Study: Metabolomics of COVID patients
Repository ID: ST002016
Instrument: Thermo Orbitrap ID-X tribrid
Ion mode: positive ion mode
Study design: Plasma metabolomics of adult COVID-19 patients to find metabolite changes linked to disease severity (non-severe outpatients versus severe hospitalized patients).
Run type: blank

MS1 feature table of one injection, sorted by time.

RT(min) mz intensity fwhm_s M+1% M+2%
2.11 224.9798 3.0e5 5 18 -
2.11 237.9593 2.6e5 5 - -
2.11 235.9800 1.6e5 4 - -
2.11 195.9406 1.5e5 4 - -
2.11 192.9455 1.5e5 5 - -
2.11 186.9902 1.4e5 5 - -
2.11 190.9459 1.4e5 4 - -
2.11 208.9566 2.1e6 4 3 6
2.11 102.9705 1.5e6 17 - -
2.11 201.0059 6.6e5 5 - -
2.11 237.9777 3.3e5 3 - -
2.11 221.9847 3.0e5 5 - -
2.11 176.9302 2.3e5 5 - -
2.11 195.9850 2.1e5 5 - -
2.11 203.9741 1.9e5 4 - -
2.11 166.9459 1.7e5 4 - -
2.11 255.9882 1.7e5 3 - -
2.11 149.0450 1.7e5 3 - -
2.11 107.0525 1.6e5 5 - -
2.11 222.9722 1.6e5 5 - -
2.11 270.0040 1.5e5 3 - -
2.11 75.0263 1.5e5 6 - -
2.11 275.0248 1.5e5 3 - -
2.11 240.9648 1.5e5 3 - -
2.12 74.0967 4.4e5 7 - -
2.12 180.9615 3.0e5 5 - -
2.12 261.0091 2.5e5 3 - -
2.12 229.0008 1.8e5 4 - -
2.12 215.0216 1.7e5 5 - -
2.12 206.9692 1.7e5 5 - -
2.13 116.9861 9.7e5 5 - -
2.14 134.9589 1.3e6 9 - -
2.15 79.0215 4.4e5 8 - -
2.16 154.9819 9.6e5 54 - -
2.16 74.0967 4.8e5 3 - -
2.16 76.9535 3.1e5 2 - -
2.17 191.9720 2.2e5 71 - -
2.18 134.9589 1.5e6 2 - -
2.19 103.9557 8.2e5 4 - -
2.20 89.9401 3.7e5 4 - -
2.20 106.9438 1.6e5 4 - -
2.21 116.9861 1.3e6 4 - -
2.21 90.9480 1.5e6 8 - -
2.21 171.1494 1.2e6 16 - -
2.21 72.9374 9.3e5 12 - -
2.21 103.9558 9.3e5 3 - -
2.21 344.3426 2.9e5 189 - -
2.22 134.9589 1.7e6 2 - -
2.22 73.9452 5.2e5 6 - -
2.22 106.9640 3.3e5 13 - -
2.23 209.9280 5.2e5 200 - -
2.23 91.9558 4.9e5 6 - -
2.23 79.0215 4.3e5 6 - -
2.23 104.9483 3.8e5 16 - -
2.27 171.1494 1.2e6 4 - -
2.27 117.9714 5.2e5 9 - -
2.27 88.0760 4.5e5 10 - -
2.27 106.9640 3.7e5 3 - -
2.27 106.9438 1.5e5 3 - -
2.27 134.9588 1.6e6 3 - -
2.27 144.9976 5.5e5 11 - -
2.27 74.0967 4.8e5 6 - -
2.27 89.9401 3.3e5 54 - -
2.28 103.9558 8.5e5 4 - -
2.29 116.9861 1.6e6 4 - -
2.29 79.0215 4.7e5 4 - -
2.30 148.9759 3.9e5 52 - -
2.31 227.9386 1.4e6 216 - -
2.31 171.1494 1.1e6 4 - -
2.31 106.9438 1.7e5 6 - -
2.31 343.3392 1.5e6 203 - -
2.31 106.9640 4.1e5 4 - -
2.31 146.9966 1.8e5 6 - -
2.33 159.0133 1.8e6 25 - -
2.33 73.9452 4.7e5 28 - -
2.33 76.9535 3.0e5 6 - -
2.33 113.9401 1.7e5 214 - -
2.35 234.0187 2.2e5 4 - -
2.35 219.0542 2.1e5 4 - -
2.35 146.9965 1.8e5 2 - -
2.35 72.9374 9.5e5 7 - -
2.35 79.0215 4.3e5 2 - -
2.36 103.9558 8.6e5 6 - -
2.36 108.9594 1.4e5 2 - -
2.37 134.9588 1.8e6 6 - -
2.38 88.9528 3.5e5 206 - -
2.39 171.1494 1.2e6 68 - -
2.39 74.0967 4.9e5 9 - -
2.39 146.9966 2.2e5 6 - -
2.39 102.9705 1.3e6 52 - -
2.39 117.9714 6.0e5 2 - -
2.39 79.0215 4.5e5 4 - -
2.42 88.9687 2.4e5 16 - -
2.42 90.9480 1.5e6 2 - -
2.42 119.0857 1.1e6 7 - -
2.42 106.9640 4.4e5 4 - -
2.42 141.0027 4.1e5 17 - -
2.42 105.9350 2.9e5 33 - -
2.42 85.9452 2.2e5 196 - -
2.42 108.9594 1.6e5 3 - -
2.43 132.9584 1.3e6 19 - -
2.43 118.9428 9.5e5 10 - -
2.43 103.9558 9.2e5 2 - -
2.43 161.9815 7.5e5 19 - -
2.43 117.9714 5.7e5 2 - -
2.43 144.9976 4.3e5 42 - -
2.43 106.9438 1.9e5 4 - -
2.44 104.9636 1.7e6 19 - -
2.44 88.0760 4.6e5 16 - -
2.45 103.9558 8.9e5 2 - -
2.45 117.9714 6.0e5 4 - -
2.45 119.9506 3.5e5 209 - -
2.46 106.9639 4.1e5 2 - -
2.46 129.9553 3.2e5 336 - -
2.46 108.9594 1.7e5 4 - -
2.49 89.9613 2.0e5 21 - -
2.50 104.9484 5.4e5 14 - -
2.50 102.9479 3.7e5 24 - -
2.51 118.9792 6.5e5 14 - -
2.51 79.0215 4.5e5 4 - -
2.52 104.9636 1.9e6 6 - -
2.52 103.9558 8.7e5 6 - -
2.52 106.9438 1.8e5 6 - -
2.54 116.9861 2.2e6 15 - -
2.54 106.9640 4.6e5 5 - -
2.55 118.9428 9.3e5 4 - -
2.55 141.0027 4.2e5 8 - -
2.55 146.9966 2.0e5 2 - -
2.56 90.9481 1.3e6 2 - -
2.57 116.9861 2.2e6 2 - -
2.57 119.0857 1.1e6 8 - -
2.57 103.9558 8.3e5 3 3 -
2.57 117.9714 6.8e5 8 - -
2.58 89.9613 2.0e5 6 - -
2.58 76.9535 3.2e5 4 - -
2.58 157.0179 2.0e5 197 - -
2.59 79.0215 4.6e5 4 - -
2.60 104.9484 5.2e5 3 - -
2.60 106.9438 2.2e5 4 - -
2.62 104.9484 5.8e5 2 - -
2.64 134.9589 2.2e6 18 - -
2.64 141.0027 4.0e5 6 - -
2.65 117.9714 6.9e5 4 - -
2.65 104.9484 5.6e5 2 - -
2.65 120.9432 2.1e5 2 - -
2.66 132.9585 1.4e6 14 - -
2.66 106.9640 5.6e5 8 - -
2.66 108.9594 2.0e5 9 - -
2.67 116.9862 2.5e6 3 - -
2.67 118.9429 8.8e5 7 - -
2.68 120.9432 2.3e5 2 - -
2.70 76.9535 3.3e5 6 - -
2.70 146.9966 1.9e5 9 - -
2.70 189.0436 1.8e6 3 4 -
2.70 127.0732 5.8e5 4 6 -
2.70 185.9976 3.6e5 4 13 -
2.71 155.9870 4.2e5 4 - -
2.71 204.0082 2.1e5 4 - -
2.71 207.0164 1.8e5 4 - -
2.72 88.0760 4.3e5 10 - -
2.73 103.9558 9.0e5 5 - -
2.73 104.9484 6.1e5 5 - -
2.74 116.9862 2.7e6 3 - -
2.74 90.9480 1.6e6 31 - -
2.74 132.9585 1.4e6 8 - -
2.74 118.9428 9.1e5 7 - -
2.74 136.9543 8.3e5 40 - -
2.74 88.9687 3.4e5 19 - -
2.74 76.9535 3.0e5 2 - -
2.74 106.9438 2.3e5 5 - -
2.75 104.9636 2.4e6 15 - -
2.75 141.0027 4.0e5 6 - -
2.75 108.9594 2.1e5 5 - -
2.75 146.9966 1.6e5 3 - -
2.76 106.9438 2.2e5 3 - -
2.77 134.9589 2.3e6 6 - -
2.77 177.9561 1.5e6 3 - -
2.77 74.0967 4.5e5 11 8 -
2.77 89.9613 2.7e5 10 - -
2.78 88.9687 3.2e5 2 - -
2.79 102.9480 4.5e5 18 - -
2.79 73.9452 3.9e5 9 - -
2.79 108.9594 2.1e5 2 - -
2.79 146.9966 1.6e5 3 - -
2.79 104.9484 5.7e5 3 - -
2.80 76.9535 3.2e5 4 - -
2.81 159.0133 1.9e6 119 - -
2.81 173.0786 6.3e5 4 5 -
2.81 117.9714 7.2e5 6 - -
2.82 177.9561 1.4e6 4 - -
2.82 130.9654 1.3e6 36 - -
2.82 133.9663 1.1e6 42 - -
2.82 161.9815 9.5e5 24 - -
2.82 120.9432 2.1e5 6 - -
2.82 116.9483 1.6e5 3 - -
2.83 88.9687 3.7e5 4 - -
2.85 160.0132 1.4e5 145 - -
2.86 119.0857 1.1e6 6 - -
2.86 74.0967 4.7e5 10 - -
2.86 106.9438 2.3e5 6 - -
